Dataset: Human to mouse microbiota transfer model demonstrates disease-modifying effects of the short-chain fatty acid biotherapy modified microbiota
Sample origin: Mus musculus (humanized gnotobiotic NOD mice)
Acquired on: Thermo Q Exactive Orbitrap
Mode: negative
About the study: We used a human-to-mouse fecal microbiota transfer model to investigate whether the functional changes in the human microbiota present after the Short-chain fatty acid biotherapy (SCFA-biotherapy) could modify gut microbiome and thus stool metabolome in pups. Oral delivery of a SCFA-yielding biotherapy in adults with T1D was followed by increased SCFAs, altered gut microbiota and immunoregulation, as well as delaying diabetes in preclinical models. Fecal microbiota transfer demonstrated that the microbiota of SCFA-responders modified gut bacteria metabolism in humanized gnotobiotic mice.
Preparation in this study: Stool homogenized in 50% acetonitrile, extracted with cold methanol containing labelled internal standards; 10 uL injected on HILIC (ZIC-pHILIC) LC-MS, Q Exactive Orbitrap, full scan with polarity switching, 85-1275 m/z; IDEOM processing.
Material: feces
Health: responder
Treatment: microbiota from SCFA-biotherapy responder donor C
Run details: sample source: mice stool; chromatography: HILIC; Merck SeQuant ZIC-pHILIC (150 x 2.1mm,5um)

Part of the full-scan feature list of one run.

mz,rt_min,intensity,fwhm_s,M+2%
325.1840,3.34,2.9e6,6,-
307.2644,3.37,1.3e7,32,-
509.2876,3.37,1.0e7,23,-
281.2483,3.38,1.5e9,61,-
303.2326,3.38,1.2e8,52,-
329.2490,3.38,4.5e7,52,-
295.2639,3.38,8.6e6,14,-
279.2007,3.40,2.1e7,52,-
636.5266,3.40,6.3e6,27,-
453.2613,3.40,6.2e6,6,-
494.2959,3.40,4.4e6,24,-
465.2619,3.40,4.0e6,10,-
301.2170,3.41,5.8e7,47,-
559.4722,3.41,3.4e7,20,-
279.2746,3.41,1.4e7,12,-
279.2580,3.41,1.2e7,13,-
562.4904,3.41,1.1e7,23,-
538.4912,3.41,4.0e6,10,-
270.2520,3.41,3.7e6,7,-
280.1847,3.41,3.5e6,10,-
355.2849,3.41,3.3e6,11,-
279.2646,3.43,2.1e7,33,-
563.5020,3.43,1.2e7,18,-
343.2275,3.43,8.5e6,24,-
483.2733,3.43,6.0e6,31,-
265.2168,3.43,5.4e6,39,-
92.0656,3.43,4.3e6,17,-
277.2170,3.44,2.5e8,55,-
637.5373,3.44,7.4e6,25,-
282.2081,3.44,5.7e6,25,-
279.2325,3.46,2.7e9,61,-
267.2327,3.46,2.7e7,52,-
254.2204,3.46,1.7e7,52,-
281.1968,3.46,9.6e6,22,-
275.2013,3.46,7.4e6,16,-
255.2326,3.47,7.9e8,58,2
535.4719,3.47,1.4e7,19,-
296.2313,3.47,7.9e6,18,-
561.4874,3.49,3.5e7,23,-
633.5090,3.49,1.7e7,52,-
537.4867,3.49,8.6e6,22,-
242.2205,3.50,3.8e7,39,-
557.4554,3.50,7.9e6,18,-
253.2170,3.52,1.0e8,49,-
635.5238,3.52,1.4e7,29,-
302.2204,3.52,1.4e7,24,-
279.1907,3.52,1.4e7,6,-
279.2916,3.52,1.4e7,13,-
239.2014,3.52,9.4e6,17,-
299.2589,3.53,6.0e7,37,-
485.1776,3.53,7.4e6,24,-
279.6140,3.53,7.1e6,16,-
241.2170,3.55,2.3e8,52,-
227.2014,3.55,7.4e7,20,-
293.2117,3.55,1.6e7,18,-
315.1271,3.55,5.6e6,18,-
297.2431,3.56,6.4e7,21,-
213.1857,3.56,2.0e7,14,-
225.1856,3.56,1.7e7,14,-
302.5987,3.56,9.8e6,9,-
251.2015,3.56,7.0e6,19,-
322.1165,3.58,1.4e7,21,-
507.2715,3.58,4.5e6,9,-
521.4559,3.58,3.8e6,9,-
295.2276,3.59,3.1e7,24,-
237.1857,3.59,1.8e7,15,-
300.2622,3.59,1.5e7,20,-
243.2234,3.59,6.1e6,18,-
281.2732,3.59,5.4e6,10,-
269.2119,3.59,5.3e6,10,-
270.2519,3.59,4.8e6,21,-
551.3020,3.59,3.4e6,14,-
279.1824,3.61,1.5e7,10,-
467.2761,3.61,4.6e6,33,-
477.3033,3.61,4.3e6,21,-
298.2464,3.62,1.4e7,24,-
197.1544,3.62,8.7e6,15,-
309.2065,3.62,5.1e6,27,-
469.2562,3.62,4.7e6,42,-
553.3185,3.64,7.3e6,27,-
501.1723,3.64,4.5e6,12,-
465.2622,3.64,4.3e6,7,-
199.1701,3.65,3.3e7,13,-
353.2692,3.65,9.3e6,69,-
311.2222,3.65,8.5e6,51,-
255.1329,3.65,4.4e6,12,-
510.2898,3.65,4.3e6,27,-
247.1341,3.65,3.8e6,11,-
271.2277,3.67,1.5e7,15,-
309.2222,3.67,6.5e6,65,-
211.1699,3.67,3.9e6,6,-
484.3160,3.67,3.7e6,35,-
486.2240,3.67,3.1e6,14,-
185.1544,3.68,1.4e7,14,-
355.2850,3.68,4.9e6,17,-
320.2279,3.68,4.8e6,24,-
337.3109,3.68,4.2e6,32,-
313.2381,3.70,4.4e7,17,-
323.6260,3.70,1.1e7,21,-
226.1118,3.70,3.9e6,18,-
